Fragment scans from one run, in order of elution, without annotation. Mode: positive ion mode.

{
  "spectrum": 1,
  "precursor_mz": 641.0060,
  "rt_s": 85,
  "mz_values": [582.0167, 602.0165],
  "intensity_values": [0.44, 1.00]
}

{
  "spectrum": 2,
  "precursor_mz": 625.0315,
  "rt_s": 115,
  "mz_values": [331.9543, 393.9724, 413.9778, 415.9740, 455.9891, 475.9944, 477.9898, 540.0067, 541.0108, 558.0176, 622.0291, 623.0325],
  "intensity_values": [0.01, 0.02, 0.01, 0.01, 0.02, 0.02, 0.04, 0.11, 0.01, 0.03, 1.00, 0.17]
}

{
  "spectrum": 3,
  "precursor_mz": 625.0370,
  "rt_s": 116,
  "mz_values": [331.9542, 393.9703, 413.9764, 415.9720, 455.9874, 475.9951, 477.9895, 540.0057, 541.0093, 558.0163, 622.0287, 623.0317],
  "intensity_values": [0.01, 0.02, 0.01, 0.02, 0.02, 0.02, 0.04, 0.11, 0.02, 0.04, 1.00, 0.17]
}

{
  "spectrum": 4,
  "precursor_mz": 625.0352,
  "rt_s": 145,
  "mz_values": [331.9528, 393.9713, 413.9785, 415.9724, 455.9868, 475.9944, 477.9896, 540.0065, 541.0079, 558.0174, 622.0288, 623.0318],
  "intensity_values": [0.01, 0.03, 0.02, 0.02, 0.02, 0.02, 0.04, 0.12, 0.02, 0.04, 1.00, 0.17]
}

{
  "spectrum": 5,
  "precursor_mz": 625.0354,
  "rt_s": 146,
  "mz_values": [331.9553, 393.9716, 413.9775, 415.9729, 455.9859, 475.9938, 477.9896, 540.0061, 541.0096, 558.0168, 622.0284, 623.0311],
  "intensity_values": [0.02, 0.03, 0.02, 0.02, 0.02, 0.03, 0.05, 0.12, 0.02, 0.04, 1.00, 0.17]
}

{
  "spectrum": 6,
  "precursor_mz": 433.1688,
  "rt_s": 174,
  "mz_values": [271.1118, 305.0856, 363.0885, 365.1047, 366.1027, 433.1680],
  "intensity_values": [0.04, 0.05, 0.18, 0.09, 0.04, 1.00]
}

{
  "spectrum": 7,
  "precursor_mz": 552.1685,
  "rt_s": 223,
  "mz_values": [133.0649, 161.0602, 191.0697, 193.0868, 228.0676, 270.0791, 305.0890, 347.0965, 349.0979, 552.1690],
  "intensity_values": [0.04, 0.11, 0.02, 0.05, 0.03, 0.02, 0.02, 0.06, 0.02, 1.00]
}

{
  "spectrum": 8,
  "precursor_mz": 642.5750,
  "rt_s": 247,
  "mz_values": [124.9910, 185.0125, 201.0085, 317.0627, 318.0735, 331.1015, 338.0399, 339.0436, 341.0710, 391.0323, 410.0561, 433.0421, 602.0244, 622.0278],
  "intensity_values": [0.28, 0.19, 0.18, 0.23, 0.19, 1.00, 0.18, 0.29, 0.33, 0.37, 0.17, 0.16, 0.34, 0.79]
}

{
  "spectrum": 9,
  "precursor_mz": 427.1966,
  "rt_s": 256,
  "mz_values": [133.0295, 189.0910, 190.0924, 261.0256, 273.0401, 365.1022],
  "intensity_values": [0.22, 1.00, 0.13, 0.07, 0.09, 0.06]
}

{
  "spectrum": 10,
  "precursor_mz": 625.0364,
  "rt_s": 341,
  "mz_values": [331.9544, 351.9610, 393.9705, 413.9775, 415.9732, 455.9878, 475.9931, 477.9898, 540.0057, 541.0081, 558.0186, 622.0284, 623.0313],
  "intensity_values": [0.01, 0.01, 0.02, 0.02, 0.02, 0.02, 0.03, 0.04, 0.11, 0.01, 0.04, 1.00, 0.17]
}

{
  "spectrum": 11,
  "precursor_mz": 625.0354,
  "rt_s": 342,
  "mz_values": [331.9528, 393.9712, 413.9767, 415.9710, 455.9877, 475.9946, 477.9892, 540.0063, 541.0084, 558.0173, 622.0284, 623.0320],
  "intensity_values": [0.01, 0.02, 0.02, 0.01, 0.02, 0.03, 0.04, 0.11, 0.02, 0.04, 1.00, 0.18]
}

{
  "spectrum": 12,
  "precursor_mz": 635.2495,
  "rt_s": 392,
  "mz_values": [228.9796, 246.9901, 280.9718, 298.9815, 316.9976, 319.1982, 337.2018, 337.2711, 338.2060, 455.1875, 456.1905, 473.1959, 474.2002, 475.1938, 491.2107, 492.2082, 561.2148, 635.2490],
  "intensity_values": [0.09, 0.09, 0.14, 0.17, 0.16, 0.09, 0.12, 0.06, 0.05, 0.38, 0.05, 1.00, 0.18, 0.07, 0.19, 0.06, 0.07, 0.45]
}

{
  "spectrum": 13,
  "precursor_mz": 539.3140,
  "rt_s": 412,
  "mz_values": [86.0961, 104.1067, 105.1110, 135.0068, 146.9821, 184.0757, 308.9238, 337.2704, 483.2475, 484.2532],
  "intensity_values": [0.03, 0.32, 0.03, 0.02, 0.21, 0.03, 0.02, 0.12, 1.00, 0.26]
}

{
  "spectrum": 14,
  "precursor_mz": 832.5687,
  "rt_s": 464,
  "mz_values": [124.9987, 184.0730, 185.0770, 186.0740, 814.5540, 815.5498, 832.5580],
  "intensity_values": [0.05, 1.00, 0.18, 0.05, 0.06, 0.06, 0.12]
}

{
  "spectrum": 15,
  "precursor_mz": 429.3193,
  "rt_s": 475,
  "mz_values": [311.2946, 312.2988, 429.3199],
  "intensity_values": [0.11, 0.04, 1.00]
}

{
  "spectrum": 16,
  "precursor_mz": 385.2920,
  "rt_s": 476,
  "mz_values": [297.2768, 324.3255, 385.2930],
  "intensity_values": [0.05, 0.15, 1.00]
}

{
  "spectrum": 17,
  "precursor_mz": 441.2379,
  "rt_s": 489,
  "mz_values": [182.9500, 184.0714, 309.1787, 319.1935, 320.1988, 335.1662, 337.2049, 338.2101, 355.2169, 377.2690, 439.2028, 441.2433],
  "intensity_values": [0.10, 0.04, 0.04, 0.65, 0.09, 0.09, 1.00, 0.12, 0.09, 0.09, 0.04, 0.14]
}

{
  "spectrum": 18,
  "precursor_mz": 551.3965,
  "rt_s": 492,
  "mz_values": [88.0381, 98.9842, 109.1007, 155.0122, 173.0255, 184.0729, 295.2963, 369.3358, 370.3416, 382.3274, 509.2783, 510.2778, 549.3854],
  "intensity_values": [0.05, 0.06, 0.05, 0.11, 0.06, 0.07, 0.04, 1.00, 0.12, 0.08, 0.12, 0.05, 0.05]
}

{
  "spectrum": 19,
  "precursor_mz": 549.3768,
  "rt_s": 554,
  "mz_values": [85.1021, 179.1039, 209.0822, 211.0977, 219.1414, 255.1275, 298.3478, 411.3833, 494.0026, 547.3585, 549.3753],
  "intensity_values": [0.01, 0.02, 0.02, 0.02, 0.01, 0.01, 0.11, 0.02, 0.02, 0.06, 1.00]
}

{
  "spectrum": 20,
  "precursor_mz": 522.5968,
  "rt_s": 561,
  "mz_values": [165.0932, 184.0739, 298.3510, 479.2662, 519.4134, 522.5969],
  "intensity_values": [0.04, 0.16, 0.05, 0.07, 0.04, 1.00]
}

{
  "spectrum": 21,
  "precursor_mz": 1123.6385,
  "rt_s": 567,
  "mz_values": [335.2641, 509.1499, 843.4053, 845.4033, 846.4301, 1105.5929, 1123.6378],
  "intensity_values": [0.01, 0.01, 0.01, 0.02, 0.01, 0.01, 1.00]
}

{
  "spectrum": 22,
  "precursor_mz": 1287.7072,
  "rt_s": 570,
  "mz_values": [163.0586, 325.1252, 337.2709, 600.5048, 618.5189, 1007.4975, 1287.7085],
  "intensity_values": [0.02, 0.01, 0.03, 0.01, 0.01, 0.01, 1.00]
}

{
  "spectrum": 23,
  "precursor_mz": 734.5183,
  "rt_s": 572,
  "mz_values": [184.0732, 480.2949, 573.4866, 574.4942, 734.5173],
  "intensity_values": [0.01, 0.01, 0.02, 0.01, 1.00]
}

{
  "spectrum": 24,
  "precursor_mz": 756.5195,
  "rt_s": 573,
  "mz_values": [95.0843, 133.1018, 184.0734, 185.0767, 261.2225, 279.2339, 317.2470, 335.2573, 337.2725, 573.4830, 595.4686, 597.4885, 598.4859, 599.4991, 600.5062, 615.4998, 616.4996, 617.5037],
  "intensity_values": [0.06, 0.04, 1.00, 0.06, 0.08, 0.07, 0.07, 0.05, 0.04, 0.04, 0.05, 0.16, 0.09, 0.52, 0.21, 0.26, 0.13, 0.06]
}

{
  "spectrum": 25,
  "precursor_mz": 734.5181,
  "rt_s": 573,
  "mz_values": [81.0686, 184.0740, 185.0777, 227.1300, 277.2156, 280.2597, 317.2468, 480.2894, 552.5009, 553.5040, 570.5073, 571.5125, 573.4876, 574.4941, 590.4832, 593.5079, 732.5400, 734.5197],
  "intensity_values": [0.01, 0.05, 0.01, 0.01, 0.01, 0.01, 0.01, 0.01, 0.02, 0.01, 0.02, 0.01, 0.06, 0.02, 0.01, 0.01, 0.01, 1.00]
}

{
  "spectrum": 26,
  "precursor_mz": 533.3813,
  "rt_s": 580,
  "mz_values": [109.1021, 135.1171, 195.1001, 251.1256, 282.2774, 339.2894, 340.2948, 531.3457, 531.4022, 533.3834],
  "intensity_values": [0.03, 0.06, 0.08, 0.04, 0.05, 0.07, 0.03, 0.05, 0.11, 1.00]
}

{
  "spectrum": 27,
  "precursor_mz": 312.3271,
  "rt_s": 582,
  "mz_values": [69.0691, 74.0609, 88.0761, 102.0905, 130.1187, 181.0829, 184.8850, 218.8730, 253.1397, 312.3276],
  "intensity_values": [0.03, 0.03, 0.09, 0.04, 0.02, 0.02, 0.02, 0.02, 0.02, 1.00]
}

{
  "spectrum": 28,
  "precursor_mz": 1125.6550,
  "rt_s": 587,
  "mz_values": [337.2729, 338.2742, 845.4096, 846.4149, 1125.6539],
  "intensity_values": [0.01, 0.01, 0.03, 0.01, 1.00]
}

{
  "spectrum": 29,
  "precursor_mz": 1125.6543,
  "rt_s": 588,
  "mz_values": [337.2758, 338.2786, 440.1818, 599.5037, 618.5125, 801.5490, 845.4146, 846.4157, 847.4172, 1125.6542],
  "intensity_values": [0.01, 0.01, 0.01, 0.01, 0.01, 0.01, 0.03, 0.01, 0.01, 1.00]
}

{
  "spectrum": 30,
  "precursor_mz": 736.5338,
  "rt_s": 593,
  "mz_values": [482.3108, 736.5332],
  "intensity_values": [0.01, 1.00]
}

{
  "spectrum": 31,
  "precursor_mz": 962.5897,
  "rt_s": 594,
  "mz_values": [337.2762, 405.1391, 681.3453, 682.3510, 683.3671, 684.3669, 736.5431, 737.5408, 799.5328, 962.5892],
  "intensity_values": [0.01, 0.02, 0.09, 0.02, 0.06, 0.03, 0.02, 0.02, 0.02, 1.00]
}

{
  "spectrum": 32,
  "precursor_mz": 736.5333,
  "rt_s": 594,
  "mz_values": [482.3095, 736.5336],
  "intensity_values": [0.01, 1.00]
}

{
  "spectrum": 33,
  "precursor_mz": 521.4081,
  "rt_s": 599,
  "mz_values": [123.0391, 181.0831, 184.0747, 519.2616, 519.3370, 519.4018, 521.4081],
  "intensity_values": [0.01, 0.01, 0.01, 0.01, 0.01, 0.01, 1.00]
}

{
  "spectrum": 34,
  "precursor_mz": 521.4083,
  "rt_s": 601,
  "mz_values": [95.0863, 123.0791, 160.0755, 181.0830, 184.0731, 298.3477, 333.1614, 519.3354, 519.3966, 521.4074],
  "intensity_values": [0.03, 0.03, 0.30, 0.03, 0.12, 0.04, 0.03, 0.03, 0.07, 1.00]
}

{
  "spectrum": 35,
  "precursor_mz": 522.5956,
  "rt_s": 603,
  "mz_values": [123.0425, 160.0764, 184.0733, 195.0967, 262.2502, 265.0151, 270.3145, 298.3441, 323.1458, 520.3931, 522.5977],
  "intensity_values": [0.02, 0.07, 0.12, 0.02, 0.02, 0.02, 0.02, 0.02, 0.02, 0.02, 1.00]
}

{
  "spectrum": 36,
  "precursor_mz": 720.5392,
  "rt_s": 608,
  "mz_values": [184.0736, 273.2606, 283.2809, 536.4994, 537.5107, 555.5170, 558.4855, 621.4843, 717.4427, 717.5074, 718.4939, 720.5380],
  "intensity_values": [0.02, 0.01, 0.01, 0.01, 0.03, 0.01, 0.01, 0.01, 0.01, 0.01, 0.01, 1.00]
}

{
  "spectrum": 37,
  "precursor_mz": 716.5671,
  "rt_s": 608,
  "mz_values": [184.0739, 245.2255, 250.2528, 251.2551, 262.2531, 263.2553, 264.2603, 272.2652, 280.2610, 281.2650, 282.2798, 504.4799, 516.4787, 517.4771, 534.4890, 536.5092, 537.5030, 554.5168],
  "intensity_values": [0.37, 0.10, 0.12, 0.09, 1.00, 0.26, 0.10, 0.13, 0.15, 0.13, 0.30, 0.16, 0.17, 0.10, 0.24, 0.49, 0.25, 0.16]
}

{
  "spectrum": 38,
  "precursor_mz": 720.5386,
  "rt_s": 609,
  "mz_values": [137.0576, 146.9810, 184.0740, 253.1023, 275.1244, 309.1657, 382.2625, 582.4584, 599.5063, 679.4407, 717.5331, 720.5393],
  "intensity_values": [0.05, 0.04, 0.18, 0.04, 0.04, 0.05, 0.04, 0.04, 0.06, 0.04, 0.12, 1.00]
}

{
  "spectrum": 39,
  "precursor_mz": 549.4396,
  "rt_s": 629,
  "mz_values": [298.3469, 549.4388],
  "intensity_values": [0.02, 1.00]
}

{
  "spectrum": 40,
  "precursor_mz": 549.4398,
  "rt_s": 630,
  "mz_values": [123.0424, 160.0758, 262.2528, 281.1332, 298.3486, 299.3464, 321.1743, 409.1777, 494.0087, 497.2794, 546.4191, 547.3582, 547.4197, 547.4935, 549.4395],
  "intensity_values": [0.02, 0.19, 0.01, 0.01, 0.08, 0.02, 0.01, 0.01, 0.01, 0.01, 0.01, 0.02, 0.02, 0.01, 1.00]
}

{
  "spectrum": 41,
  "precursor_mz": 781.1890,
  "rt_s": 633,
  "mz_values": [184.0734, 185.0740, 223.0641, 281.0536, 286.0097, 287.0126, 299.0621, 300.0650, 341.0221, 355.0691, 356.0687, 357.0677, 359.0276, 371.0995, 372.0992, 373.0995, 430.0885, 781.1868],
  "intensity_values": [1.00, 0.05, 0.05, 0.05, 0.04, 0.03, 0.04, 0.05, 0.04, 0.12, 0.07, 0.13, 0.05, 0.03, 0.04, 0.04, 0.04, 0.71]
}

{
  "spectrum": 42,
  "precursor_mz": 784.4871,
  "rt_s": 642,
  "mz_values": [125.0008, 167.9795, 184.0730, 185.0758, 185.9911, 325.2153, 439.2228, 441.2309, 482.2600, 504.2491, 505.2479, 608.5562, 626.5731, 741.4412, 781.1824, 782.1868, 782.5662, 784.4871],
  "intensity_values": [0.03, 0.07, 0.88, 0.05, 0.07, 0.06, 0.10, 0.02, 0.03, 0.10, 0.04, 0.05, 0.03, 0.03, 0.04, 0.05, 0.05, 1.00]
}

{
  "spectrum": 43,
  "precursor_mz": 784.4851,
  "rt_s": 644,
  "mz_values": [167.9821, 184.0733, 185.0773, 262.2539, 280.2635, 298.2719, 325.2103, 439.2200, 461.2041, 504.2491, 505.2485, 608.5632, 609.5673, 741.4640, 781.1821, 782.1844, 782.5688, 784.4855],
  "intensity_values": [0.08, 0.86, 0.04, 0.02, 0.02, 0.02, 0.06, 0.08, 0.03, 0.10, 0.02, 0.09, 0.02, 0.02, 0.04, 0.03, 0.06, 1.00]
}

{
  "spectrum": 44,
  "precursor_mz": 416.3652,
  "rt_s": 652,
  "mz_values": [107.0498, 122.0720, 123.0797, 135.0802, 138.0666, 149.0958, 150.0675, 151.0753, 152.0808, 153.0847, 163.0756, 164.0829, 165.0900, 177.0912, 191.1064, 192.1095, 205.1231, 416.3654],
  "intensity_values": [0.02, 0.02, 0.04, 0.02, 0.01, 0.02, 0.23, 1.00, 0.18, 0.02, 0.02, 0.03, 0.01, 0.05, 0.24, 0.02, 0.02, 0.27]
}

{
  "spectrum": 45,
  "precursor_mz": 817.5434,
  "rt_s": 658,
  "mz_values": [221.0826, 299.0551, 339.2843, 355.0739, 356.0705, 491.2973, 535.2884, 536.2825, 537.3054, 538.3105, 639.5007, 641.5135, 642.5159, 643.5242, 649.3826, 763.4891, 815.5854, 817.5427],
  "intensity_values": [0.01, 0.01, 0.02, 0.03, 0.01, 0.01, 0.09, 0.02, 0.06, 0.02, 0.02, 0.02, 0.02, 0.01, 0.01, 0.02, 0.01, 1.00]
}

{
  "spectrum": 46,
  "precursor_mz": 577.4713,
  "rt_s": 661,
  "mz_values": [123.0395, 123.0787, 160.0757, 217.1052, 219.0991, 313.2870, 325.1594, 333.1668, 564.4758, 574.4874, 575.2875, 575.3241, 575.4144, 575.4778, 577.4702],
  "intensity_values": [0.04, 0.03, 0.29, 0.03, 0.03, 0.03, 0.03, 0.04, 0.04, 0.03, 0.04, 0.03, 0.22, 0.05, 1.00]
}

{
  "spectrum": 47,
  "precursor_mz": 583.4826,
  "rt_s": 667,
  "mz_values": [97.0644, 146.0593, 159.0910, 165.0849, 179.0694, 186.0655, 188.0702, 205.0959, 223.0918, 281.1345, 295.1476, 395.3640, 452.3630, 453.3670, 454.3685, 558.0131, 581.2955, 581.3542],
  "intensity_values": [0.02, 0.02, 0.12, 0.03, 0.02, 0.05, 0.29, 0.05, 0.03, 0.03, 0.03, 0.04, 1.00, 0.39, 0.04, 0.05, 0.06, 0.05]
}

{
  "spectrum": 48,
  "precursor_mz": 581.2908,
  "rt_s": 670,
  "mz_values": [123.0393, 165.0889, 181.0870, 188.0696, 209.0794, 209.1156, 235.1300, 262.2547, 293.1700, 337.2112, 452.3629, 453.3669, 454.3752, 564.5341, 578.6642, 579.2880, 579.3377, 579.6543],
  "intensity_values": [0.06, 0.07, 0.07, 0.05, 0.05, 0.04, 0.06, 0.09, 0.05, 0.04, 1.00, 0.23, 0.06, 0.06, 0.14, 0.06, 0.08, 0.09]
}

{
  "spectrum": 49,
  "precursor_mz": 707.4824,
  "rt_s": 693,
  "mz_values": [165.0888, 293.1366, 325.2122, 639.4962, 640.4964, 641.5003, 704.5392, 705.3768, 705.5118, 707.4839],
  "intensity_values": [0.04, 0.03, 0.05, 1.00, 0.39, 0.13, 0.03, 0.03, 0.05, 0.08]
}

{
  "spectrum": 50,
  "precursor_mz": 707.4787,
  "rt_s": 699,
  "mz_values": [237.1107, 337.2699, 639.4970, 640.5006, 641.5087, 704.4881, 705.3773, 705.4650],
  "intensity_values": [0.06, 0.04, 1.00, 0.58, 0.10, 0.06, 0.04, 0.09]
}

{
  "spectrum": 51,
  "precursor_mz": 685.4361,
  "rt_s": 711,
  "mz_values": [685.4361],
  "intensity_values": [1.00]
}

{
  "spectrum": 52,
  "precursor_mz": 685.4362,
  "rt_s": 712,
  "mz_values": [685.4358],
  "intensity_values": [1.00]
}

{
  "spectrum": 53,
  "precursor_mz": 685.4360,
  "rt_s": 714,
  "mz_values": [685.4362],
  "intensity_values": [1.00]
}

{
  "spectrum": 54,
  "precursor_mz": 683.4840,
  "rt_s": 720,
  "mz_values": [90.9774, 137.0585, 177.0899, 209.0838, 277.1381, 293.1349, 349.1644, 551.3221, 615.4969, 616.4978, 617.4982, 618.4982, 680.4607, 681.3373],
  "intensity_values": [0.04, 0.03, 0.04, 0.03, 0.03, 0.03, 0.02, 0.02, 1.00, 0.47, 0.08, 0.02, 0.03, 0.03]
}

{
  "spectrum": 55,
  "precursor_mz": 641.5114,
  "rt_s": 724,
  "mz_values": [123.0387, 179.1032, 181.0817, 195.0953, 209.0797, 219.1355, 227.0910, 269.1451, 279.1475, 283.2645, 311.2961, 325.1599, 639.3754, 639.6144, 641.5095],
  "intensity_values": [0.06, 0.05, 0.07, 0.05, 0.06, 0.06, 0.06, 0.05, 0.06, 0.07, 0.14, 0.07, 0.11, 0.06, 1.00]
}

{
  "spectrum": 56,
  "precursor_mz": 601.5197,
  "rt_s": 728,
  "mz_values": [81.0707, 93.0694, 95.0854, 97.0994, 109.1010, 121.1019, 123.1182, 133.1032, 135.1159, 149.1322, 153.1263, 163.1484, 165.0905, 181.0807, 247.2403, 265.2532, 599.3933, 601.5182],
  "intensity_values": [0.07, 0.09, 0.16, 0.12, 0.13, 0.12, 0.12, 0.07, 0.15, 0.12, 0.06, 0.05, 0.06, 0.06, 0.06, 0.14, 0.06, 1.00]
}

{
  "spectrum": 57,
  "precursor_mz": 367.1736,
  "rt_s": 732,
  "mz_values": [121.0637, 165.0509, 165.0869, 179.1058, 181.0809, 183.0641, 193.0833, 221.1160, 237.1069, 249.1152, 253.1056, 279.1588, 305.1687, 307.1562, 309.1683, 365.1546, 365.1909, 365.2290],
  "intensity_values": [0.32, 0.44, 0.32, 0.31, 0.61, 0.38, 1.00, 0.36, 0.97, 0.38, 0.39, 0.46, 0.41, 0.69, 0.47, 0.40, 0.78, 0.33]
}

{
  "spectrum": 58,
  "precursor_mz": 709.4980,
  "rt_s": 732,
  "mz_values": [90.9776, 121.0633, 123.0437, 165.0894, 181.0831, 193.0861, 195.1007, 337.2766, 359.2628, 361.2757, 421.2417, 641.5106, 642.5157, 643.5149, 706.4754, 707.1636, 707.3693, 707.4745],
  "intensity_values": [0.04, 0.03, 0.02, 0.02, 0.02, 0.03, 0.03, 0.03, 0.02, 0.02, 0.02, 1.00, 0.40, 0.10, 0.03, 0.05, 0.03, 0.04]
}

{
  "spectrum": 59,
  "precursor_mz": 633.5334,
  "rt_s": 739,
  "mz_values": [123.0401, 151.0728, 181.0830, 193.0820, 195.1001, 197.0779, 209.0764, 217.1054, 279.1498, 283.2662, 325.1594, 329.1590, 331.1956, 351.1734, 631.3077, 631.4485, 631.5274, 633.5336],
  "intensity_values": [0.09, 0.05, 0.06, 0.08, 0.05, 0.05, 0.05, 0.07, 0.06, 0.06, 0.06, 0.06, 0.05, 0.05, 0.05, 0.08, 0.05, 1.00]
}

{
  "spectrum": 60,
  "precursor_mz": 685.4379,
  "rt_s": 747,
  "mz_values": [123.0420, 183.0613, 193.0825, 209.0789, 225.0560, 237.1136, 265.1450, 281.1324, 353.1573, 441.2065, 469.2653, 683.4332, 683.6281, 685.4361],
  "intensity_values": [0.08, 0.06, 0.06, 0.06, 0.05, 0.07, 0.05, 0.07, 0.05, 0.05, 0.05, 0.15, 0.08, 1.00]
}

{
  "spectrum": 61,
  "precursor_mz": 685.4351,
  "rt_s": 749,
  "mz_values": [123.0427, 137.0567, 164.0784, 181.0868, 197.0747, 237.1086, 249.1081, 255.1150, 295.1556, 311.1512, 329.1598, 351.1784, 381.1880, 383.1638, 629.5037, 683.4299, 683.6411, 685.4351],
  "intensity_values": [0.06, 0.07, 0.04, 0.05, 0.04, 0.04, 0.04, 0.04, 0.04, 0.04, 0.05, 0.05, 0.05, 0.04, 0.06, 0.16, 0.09, 1.00]
}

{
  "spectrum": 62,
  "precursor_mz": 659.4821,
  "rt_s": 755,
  "mz_values": [90.9755, 123.0430, 125.0489, 137.0563, 211.0900, 219.1004, 237.1121, 279.1573, 370.2085, 591.4966, 592.4992, 593.5027, 656.6053, 657.3718, 657.5023, 657.5937],
  "intensity_values": [0.06, 0.06, 0.03, 0.06, 0.03, 0.03, 0.03, 0.03, 0.03, 1.00, 0.42, 0.08, 0.12, 0.04, 0.03, 0.04]
}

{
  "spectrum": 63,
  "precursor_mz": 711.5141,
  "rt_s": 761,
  "mz_values": [177.0878, 237.1094, 395.2050, 411.2008, 495.2644, 643.5278, 644.5336, 645.5307, 709.3979],
  "intensity_values": [0.05, 0.06, 0.06, 0.06, 0.06, 1.00, 0.38, 0.06, 0.06]
}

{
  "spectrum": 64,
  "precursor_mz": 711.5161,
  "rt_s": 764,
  "mz_values": [123.0402, 179.0667, 181.0479, 181.0864, 281.1342, 295.1530, 309.0949, 327.2251, 353.1585, 643.5282, 644.5319, 645.5327, 690.4893, 708.3677, 709.4007, 709.4667],
  "intensity_values": [0.04, 0.02, 0.02, 0.03, 0.02, 0.03, 0.02, 0.02, 0.02, 1.00, 0.44, 0.12, 0.02, 0.02, 0.02, 0.02]
}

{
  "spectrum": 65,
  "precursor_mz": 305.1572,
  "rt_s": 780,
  "mz_values": [167.9907, 303.1384, 305.1580],
  "intensity_values": [0.05, 0.23, 1.00]
}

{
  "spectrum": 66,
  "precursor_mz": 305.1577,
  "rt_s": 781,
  "mz_values": [91.0529, 167.9934, 303.1412, 305.1567],
  "intensity_values": [0.03, 0.05, 0.12, 1.00]
}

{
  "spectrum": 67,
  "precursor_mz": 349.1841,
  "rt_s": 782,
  "mz_values": [123.0428, 291.1481, 293.1330, 331.1852, 347.1370, 347.1690, 349.1839],
  "intensity_values": [0.05, 0.06, 0.06, 0.03, 0.05, 0.20, 1.00]
}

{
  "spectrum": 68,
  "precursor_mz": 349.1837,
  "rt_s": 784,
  "mz_values": [123.0406, 181.0821, 213.0101, 279.1198, 283.1124, 291.1194, 291.1560, 293.1375, 347.1665, 349.1832],
  "intensity_values": [0.04, 0.03, 0.03, 0.03, 0.03, 0.05, 0.04, 0.08, 0.19, 1.00]
}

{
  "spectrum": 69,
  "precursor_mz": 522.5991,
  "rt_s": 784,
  "mz_values": [123.0404, 132.9867, 181.0830, 193.0830, 251.1008, 263.0887, 267.1164, 270.3201, 279.1193, 293.1388, 295.1523, 298.3448, 351.1742, 519.2834, 519.3665, 520.2571, 520.3271, 522.5972],
  "intensity_values": [0.06, 0.04, 0.02, 0.03, 0.02, 0.02, 0.03, 0.03, 0.02, 0.03, 0.03, 0.02, 0.03, 0.02, 0.03, 0.03, 0.03, 1.00]
}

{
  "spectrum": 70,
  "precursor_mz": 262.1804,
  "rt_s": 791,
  "mz_values": [105.0710, 107.0499, 119.0492, 121.0650, 123.0457, 147.0804, 149.0606, 161.0960, 164.1074, 179.1089, 189.0905, 204.1473, 205.1201, 206.1186, 214.2125, 219.1271, 260.2367, 262.1821],
  "intensity_values": [0.14, 0.12, 0.14, 0.18, 0.11, 0.24, 0.10, 0.42, 0.26, 0.14, 0.22, 0.09, 0.09, 0.14, 0.08, 0.17, 0.17, 1.00]
}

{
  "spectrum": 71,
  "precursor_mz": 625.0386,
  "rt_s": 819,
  "mz_values": [331.9539, 393.9713, 413.9778, 415.9736, 455.9870, 475.9942, 477.9893, 540.0065, 541.0087, 558.0172, 622.0290, 623.0319],
  "intensity_values": [0.01, 0.03, 0.01, 0.02, 0.02, 0.02, 0.04, 0.11, 0.02, 0.04, 1.00, 0.18]
}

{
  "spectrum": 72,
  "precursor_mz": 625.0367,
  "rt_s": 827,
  "mz_values": [331.9545, 393.9710, 413.9780, 415.9723, 455.9879, 475.9941, 477.9894, 540.0059, 541.0093, 558.0161, 622.0286, 623.0319],
  "intensity_values": [0.01, 0.03, 0.02, 0.02, 0.02, 0.02, 0.04, 0.11, 0.01, 0.04, 1.00, 0.18]
}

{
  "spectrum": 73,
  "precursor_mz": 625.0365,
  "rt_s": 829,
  "mz_values": [393.9715, 413.9773, 415.9716, 455.9875, 475.9934, 477.9893, 540.0059, 541.0082, 558.0161, 622.0287, 623.0317],
  "intensity_values": [0.02, 0.01, 0.02, 0.02, 0.02, 0.04, 0.10, 0.01, 0.03, 1.00, 0.17]
}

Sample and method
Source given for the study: food metagenome
Mass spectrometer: maXis
This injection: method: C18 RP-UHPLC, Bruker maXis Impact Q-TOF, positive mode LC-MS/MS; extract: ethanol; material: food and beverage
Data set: Global Foodomics dataset 3500
